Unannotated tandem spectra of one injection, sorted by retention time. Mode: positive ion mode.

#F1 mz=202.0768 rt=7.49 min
56.9086 <4.4>; 58.0653 <4.5>; 59.0608 <5.2>; 77.9147 <4.1>; 134.9542 <5.2>; 144.0802 <5.2>; 202.0771 <100.0>

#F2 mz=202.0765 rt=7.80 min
59.0610 <8.0>; 81.9647 <6.0>; 101.0598 <7.2>; 117.9936 <5.6>; 160.0870 <7.6>; 161.1070 <8.3>; 202.0773 <100.0>

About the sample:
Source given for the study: environmental samples
Acquired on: Q Exactive
Preparation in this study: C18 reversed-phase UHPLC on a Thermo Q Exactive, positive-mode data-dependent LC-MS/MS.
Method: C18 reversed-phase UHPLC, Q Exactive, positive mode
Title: EMP 500 Metabolomics
